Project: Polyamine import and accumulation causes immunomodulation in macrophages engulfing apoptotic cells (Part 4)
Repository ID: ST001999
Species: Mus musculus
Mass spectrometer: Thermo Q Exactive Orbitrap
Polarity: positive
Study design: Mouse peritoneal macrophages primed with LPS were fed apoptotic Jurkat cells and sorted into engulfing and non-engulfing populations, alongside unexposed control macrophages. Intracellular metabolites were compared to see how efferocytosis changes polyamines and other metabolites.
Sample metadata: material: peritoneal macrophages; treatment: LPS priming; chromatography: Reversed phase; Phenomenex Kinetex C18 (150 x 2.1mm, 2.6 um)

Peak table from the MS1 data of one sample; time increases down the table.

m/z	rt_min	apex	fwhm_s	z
291.227	1.83	1.8e5	2	-
184.181	1.83	1.7e5	9	-
69.994	1.83	1.6e5	7	-
113.519	1.83	1.6e5	10	-
294.190	1.83	1.5e5	4	-
316.211	1.83	1.4e5	5	-
137.107	1.83	1.0e5	5	-
364.232	1.83	8.6e4	3	-
128.107	1.83	4.1e5	6	-
127.087	1.83	2.3e5	74	-
111.017	1.83	2.0e5	6	-
111.025	1.83	2.0e5	7	-
143.154	1.83	1.9e5	11	-
137.132	1.83	1.5e5	2	-
261.217	1.83	1.4e5	2	-
195.019	1.83	1.4e5	8	-
308.206	1.83	1.1e5	3	-
112.024	1.83	1.1e5	5	-
137.528	1.83	9.2e4	4	-
118.028	1.83	8.9e4	7	-
334.221	1.83	8.8e4	2	-
368.263	1.83	7.7e4	1	-
123.044	1.83	7.5e4	3	-
96.045	1.83	7.0e4	5	-
227.015	1.83	7.0e4	6	-
188.957	1.83	6.1e4	3	-
353.115	1.83	5.8e4	2	-
181.014	1.84	9.9e5	9	-
141.138	1.84	8.1e5	11	1
198.017	1.84	7.2e5	9	-
341.242	1.84	3.8e5	2	-
216.159	1.84	3.6e5	2	-
228.007	1.84	3.5e5	9	-
198.148	1.84	3.3e5	3	-
110.072	1.84	3.1e5	19	-
418.326	1.84	2.1e5	2	-
109.076	1.84	2.0e5	17	-
352.232	1.84	1.3e5	5	-
348.237	1.84	1.0e5	3	-
292.211	1.84	1.0e5	5	-
144.138	1.84	8.7e4	3	-
117.070	1.84	7.2e4	1	-
332.206	1.84	7.1e4	4	-
195.101	1.84	6.7e4	3	-
154.097	1.84	6.2e4	9	-
114.074	1.84	1.4e6	9	-
115.123	1.84	5.6e5	10	-
139.123	1.84	3.0e5	10	-
102.128	1.84	2.4e5	10	-
353.221	1.84	1.2e5	2	-
102.075	1.84	1.2e5	11	-
169.170	1.84	1.1e5	10	-
366.247	1.84	9.1e4	2	-
388.268	1.84	7.8e4	7	-
371.019	1.84	7.5e4	5	-
248.056	1.84	7.3e4	3	-
73.047	1.84	6.7e4	2	-
137.060	1.84	6.2e4	4	-
125.082	1.85	7.1e5	18	-
183.010	1.85	4.2e5	9	-
153.054	1.85	2.5e5	4	-
345.226	1.85	2.5e5	3	-
390.284	1.85	2.4e5	4	1
219.137	1.85	2.0e5	2	-
242.174	1.85	1.9e5	5	-
144.077	1.85	1.7e5	74	-
182.022	1.85	1.6e5	11	-
228.159	1.85	1.6e5	3	-
167.107	1.85	1.6e5	14	-
190.071	1.85	1.5e5	1	-
169.122	1.85	1.5e5	7	-
83.082	1.85	1.3e5	5	-
309.205	1.85	1.1e5	4	-
130.123	1.85	1.1e5	5	-
138.102	1.85	9.5e4	8	-
179.106	1.85	9.4e4	8	-
87.092	1.85	9.2e4	10	-
85.061	1.85	8.9e4	8	-
151.112	1.85	8.7e4	10	-
362.253	1.85	8.5e4	5	-
332.242	1.85	8.5e4	2	-
404.263	1.85	8.4e4	4	-
111.026	1.85	8.2e4	5	-
145.097	1.85	7.5e4	4	-
360.237	1.85	6.9e4	7	-
138.055	1.85	6.5e4	5	-
176.143	1.85	6.4e4	3	-
165.091	1.85	5.6e4	3	-
252.216	1.85	3.2e5	2	-
69.046	1.85	3.2e5	21	-
102.067	1.85	2.5e5	14	-
146.980	1.85	2.3e5	12	-
197.117	1.85	2.1e5	5	-
85.068	1.85	2.0e5	10	-
83.069	1.85	2.0e5	5	-
194.117	1.85	1.9e5	3	-
274.200	1.85	1.5e5	5	-
134.530	1.85	1.4e5	9	-
354.931	1.85	1.4e5	10	-
211.132	1.85	1.3e5	13	-
231.206	1.85	1.3e5	2	-
302.195	1.85	1.3e5	3	-
374.253	1.85	1.1e5	8	-
290.195	1.85	1.1e5	4	-
98.080	1.85	9.9e4	10	-
224.185	1.85	9.6e4	3	-
288.216	1.85	8.3e4	4	-
109.065	1.85	7.8e4	3	-
157.122	1.85	7.7e4	7	-
242.283	1.85	6.1e4	3	-
202.143	1.86	1.4e6	2	1
247.201	1.86	9.2e5	1	-
170.117	1.86	4.5e5	2	-
133.033	1.86	4.0e5	6	-
256.190	1.86	3.9e5	2	-
207.159	1.86	3.6e5	3	-
142.122	1.86	2.3e5	4	-
305.242	1.86	2.0e5	2	-
305.093	1.86	2.0e5	2	-
148.087	1.86	1.3e5	16	-
208.096	1.86	1.3e5	1	-
287.232	1.86	1.2e5	5	-
274.273	1.86	1.1e5	5	-
330.227	1.86	1.0e5	7	-
354.284	1.86	8.2e4	2	-
140.107	1.86	8.2e4	5	-
272.185	1.86	8.1e4	8	-
154.086	1.86	5.8e4	2	-
309.226	1.86	1.6e5	2	-
135.080	1.86	1.6e5	3	-
115.076	1.86	1.3e5	7	-
121.101	1.86	1.1e5	5	-
179.070	1.86	1.0e5	3	-
159.149	1.86	9.0e4	10	-
326.252	1.86	7.6e4	2	-
243.206	1.86	6.9e4	2	-
230.175	1.87	3.6e5	3	-
496.339	1.87	3.5e5	6	-
212.164	1.87	3.4e5	5	-
165.127	1.87	2.9e5	3	-
494.323	1.87	1.9e5	6	-
201.148	1.87	1.7e5	4	-
141.102	1.87	1.1e5	7	-
177.127	1.87	8.4e4	2	-
182.017	1.87	6.4e4	2	-
133.530	1.87	5.5e5	9	-
89.507	1.87	3.9e5	6	-
522.355	1.87	3.4e5	7	1
468.254	1.87	3.3e5	3	-
438.297	1.87	2.8e5	6	-
123.117	1.87	1.5e5	4	-
325.247	1.87	1.5e5	3	-
331.208	1.87	1.2e5	2	-
157.097	1.87	8.7e4	9	-
348.197	1.87	7.6e4	2	-
277.021	1.87	6.7e4	1	-
239.127	1.87	6.4e4	2	-
105.043	1.88	1.2e6	8	1
132.035	1.88	9.6e5	8	-
544.338	1.88	6.2e5	4	-
185.114	1.88	5.6e5	2	-
367.237	1.88	3.0e5	2	-
229.141	1.88	2.5e5	2	-
223.130	1.88	2.0e5	2	-
80.949	1.88	9.5e4	14	-
315.263	1.88	9.2e4	2	-
367.208	1.88	7.3e4	4	-
467.258	1.88	7.1e4	2	-
243.159	1.88	7.0e4	3	-
546.348	1.88	5.7e4	3	-
85.048	1.88	5.3e4	6	-
205.060	1.89	3.4e5	2	-
217.104	1.89	2.7e5	3	-
327.216	1.89	2.0e5	3	-
224.987	1.89	1.5e5	9	-
158.964	1.89	1.4e5	2	-
279.018	1.89	1.1e5	3	-
349.258	1.89	9.4e4	2	-
149.060	1.89	7.3e4	2	-
76.041	1.89	6.2e4	5	-
267.158	1.89	5.1e4	2	-
524.370	1.89	1.3e6	8	1
98.985	1.89	6.5e5	3	-
140.011	1.89	5.6e5	3	-
155.047	1.89	5.2e5	3	-
89.069	1.89	5.1e5	8	-
118.065	1.89	4.9e5	4	-
228.135	1.89	2.8e5	2	-
162.091	1.89	1.8e5	4	-
127.016	1.89	1.7e5	2	-
221.993	1.89	1.1e5	9	-
480.343	1.89	1.0e5	7	-
497.342	1.89	1.0e5	7	-
132.537	1.89	7.2e4	3	-
466.328	1.89	6.3e4	8	-
155.993	1.89	5.7e4	4	-
139.075	1.90	1.5e6	4	1
216.195	1.90	1.4e6	2	1
186.221	1.90	3.9e5	3	-
95.050	1.90	3.8e5	4	-
127.112	1.90	3.2e5	4	-
129.127	1.90	2.7e5	3	-
167.154	1.90	2.4e5	9	-
111.081	1.90	1.9e5	10	-
545.342	1.90	1.8e5	5	-
261.253	1.90	1.2e5	2	-
199.169	1.90	1.0e5	5	-
181.158	1.90	8.7e4	3	-
195.160	1.90	8.2e4	2	-
111.117	1.90	7.5e4	2	-
346.221	1.90	7.5e4	9	-
153.127	1.90	7.4e4	6	-
151.086	1.90	7.0e4	11	-
253.179	1.90	6.8e4	5	-
283.262	1.90	5.4e4	2	-
301.292	1.90	5.1e4	2	-
200.164	1.90	1.0e6	3	1
110.522	1.90	4.8e5	4	-
245.222	1.90	2.2e5	3	-
222.146	1.90	1.3e5	2	-
265.161	1.90	9.6e4	3	-
439.300	1.90	7.3e4	5	-
185.165	1.90	7.0e4	6	-
492.294	1.90	6.7e4	3	-
111.067	1.90	5.3e4	5	-
117.066	1.91	4.1e5	78	-
266.172	1.91	2.9e5	2	-
258.206	1.91	1.5e5	5	-
198.185	1.91	1.5e5	3	-
466.315	1.91	1.2e5	1	-
253.143	1.91	1.1e5	7	-
219.056	1.91	8.9e4	5	-
137.037	1.91	6.2e4	3	-
317.279	1.91	5.9e4	2	-
311.184	1.91	5.9e4	9	-
154.122	1.91	5.1e4	3	-
224.011	1.91	1.2e5	6	-
343.786	1.91	1.1e5	5	-
502.291	1.91	1.1e5	7	-
152.016	1.91	9.6e4	3	-
706.536	1.91	6.1e4	7	-
122.097	1.91	5.5e4	3	-
283.190	1.91	5.1e4	4	-
289.248	1.92	7.8e5	2	1
405.284	1.92	3.0e5	3	-
112.520	1.92	2.9e5	2	-
300.289	1.92	2.4e5	3	-
387.273	1.92	2.1e5	2	-
195.138	1.92	1.1e5	11	-
257.222	1.92	1.1e5	4	-
400.763	1.92	1.0e5	7	-
207.124	1.92	8.7e4	3	-
390.247	1.92	7.5e4	3	-
126.091	1.92	6.5e4	3	-
288.216	1.92	6.3e4	3	-
234.148	1.92	6.1e4	3	-
303.263	1.92	5.6e4	2	-
310.310	1.92	4.1e4	6	-
450.341	1.92	3.6e5	2	1
186.131	1.92	2.9e5	10	-
422.310	1.92	2.5e5	2	1
810.598	1.92	2.0e5	8	-
144.138	1.92	1.9e5	5	-
130.533	1.92	1.5e5	7	-
282.278	1.92	1.3e5	7	-
179.063	1.92	1.1e5	4	-
464.312	1.92	1.0e5	4	-
427.266	1.92	1.0e5	2	-
364.268	1.92	7.0e4	5	-
136.087	1.92	6.5e4	5	-
96.045	1.92	6.1e4	4	-
138.066	1.92	6.0e4	3	-
118.123	1.92	5.5e4	3	-
241.143	1.92	4.9e4	3	-
815.691	1.92	4.6e4	5	-
789.618	1.93	2.6e5	7	-
95.061	1.93	2.2e5	10	-
705.581	1.93	1.7e5	8	-
761.587	1.93	1.6e5	7	-
192.101	1.93	1.4e5	2	-
782.567	1.93	1.1e5	8	1
701.557	1.93	9.3e4	6	-
346.258	1.93	8.9e4	7	-
247.154	1.93	8.4e4	1	-
759.571	1.93	8.3e4	6	-
184.073	1.93	8.3e4	3	-
311.221	1.93	7.2e4	4	-
327.180	1.93	6.5e4	6	-
78.174	1.93	6.0e4	4	-
399.763	1.93	5.8e4	4	-
334.221	1.93	5.6e4	4	-
297.242	1.93	5.5e4	5	-
314.232	1.93	4.7e4	4	-
746.567	1.93	4.6e4	6	-
360.310	1.93	4.4e4	5	-
812.607	1.93	3.8e4	6	-
246.242	1.93	9.6e5	2	1
144.982	1.93	5.3e5	12	-
232.190	1.93	4.0e5	2	-
376.201	1.93	2.4e5	1	-
237.148	1.93	1.4e5	11	-
482.323	1.93	1.4e5	7	-
211.180	1.93	1.3e5	2	-
734.568	1.93	1.3e5	8	1
300.216	1.93	1.2e5	6	-
219.137	1.93	1.1e5	2	-
141.127	1.93	7.7e4	6	-
288.633	1.93	7.6e4	2	-
216.159	1.93	7.2e4	4	-
733.555	1.93	6.7e4	5	-
362.216	1.93	6.2e4	3	-
178.122	1.93	5.8e4	4	-
185.153	1.93	5.0e4	3	-
570.354	1.94	1.5e5	4	-
542.320	1.94	7.2e4	3	-
202.216	1.94	7.1e4	2	-
316.247	1.94	6.8e4	3	-
372.237	1.94	6.0e4	3	-
292.211	1.94	4.9e4	4	-
407.344	1.94	4.5e4	5	-
221.153	1.94	4.3e4	2	-
199.132	1.94	7.7e4	5	-
326.377	1.94	5.4e4	5	-
725.555	1.94	4.6e4	5	-
149.132	1.94	4.1e4	2	-
259.237	1.95	7.5e5	2	1
352.290	1.95	1.8e5	8	2
255.158	1.95	1.3e5	6	-
236.162	1.95	1.2e5	2	-
225.148	1.95	1.1e5	10	-
392.299	1.95	7.8e4	4	-
637.969	1.95	6.1e4	3	-
242.283	1.95	5.6e4	3	-
133.101	1.95	4.4e4	3	-
258.169	1.95	3.9e4	2	-
267.158	1.95	3.9e4	2	-
227.164	1.96	7.8e5	2	1
788.615	1.96	5.2e5	7	-
338.341	1.96	4.5e5	7	1
760.583	1.96	3.6e5	7	-
209.153	1.96	2.7e5	2	-
813.683	1.96	1.9e5	7	1
758.568	1.96	1.7e5	7	-
510.354	1.96	1.7e5	7	1
732.552	1.96	1.5e5	8	-
215.164	1.96	1.3e5	2	-
784.582	1.96	1.3e5	6	1
808.583	1.96	1.2e5	7	1
197.153	1.96	1.2e5	4	-
811.602	1.96	1.2e5	8	-
786.599	1.96	1.1e5	8	1
762.597	1.96	1.1e5	7	-
239.163	1.96	1.0e5	8	-
204.138	1.96	1.0e5	1	-
768.587	1.96	9.9e4	8	1
374.289	1.96	9.4e4	10	-
811.666	1.96	8.6e4	6	-
746.603	1.96	8.3e4	7	-
806.566	1.96	7.6e4	2	-
546.353	1.96	7.3e4	3	-
794.602	1.96	7.0e4	7	-
790.621	1.96	7.0e4	7	-
161.132	1.96	6.7e4	2	-
615.454	1.96	6.4e4	5	2
179.143	1.96	6.2e4	5	-
787.665	1.96	5.7e4	4	1
358.294	1.96	5.6e4	5	-
834.597	1.96	5.6e4	4	-
183.988	1.96	5.5e4	5	-
442.336	1.96	5.2e4	1	-
785.651	1.96	4.4e4	4	-
372.273	1.96	4.2e4	3	-
571.357	1.96	3.8e4	4	-
706.585	1.96	3.6e4	3	-
171.185	1.96	3.6e4	2	-
215.978	1.96	3.3e4	2	-
295.226	1.96	3.7e5	2	1
125.096	1.96	2.6e5	4	-
225.184	1.96	7.1e4	2	-
288.252	1.96	4.7e4	3	-
287.269	1.96	4.2e4	2	-
768.551	1.96	3.5e4	4	-
296.258	1.96	3.2e4	3	-
364.232	1.96	2.9e4	3	-
331.247	1.97	1.3e6	2	1
376.305	1.97	3.0e5	2	1
313.236	1.97	2.4e5	2	-
343.285	1.97	2.1e5	8	-
353.229	1.97	1.7e5	2	-
348.273	1.97	1.3e5	2	-
322.185	1.97	9.8e4	2	-
119.086	1.97	8.9e4	6	-
350.216	1.97	8.3e4	2	-
271.237	1.97	6.1e4	2	-
167.993	1.97	5.3e4	2	-
129.070	1.97	4.9e4	2	-
277.127	1.97	4.7e4	1	-
837.616	1.97	2.3e4	3	-
224.200	1.97	2.7e4	2	-
163.039	1.98	4.1e5	2	1
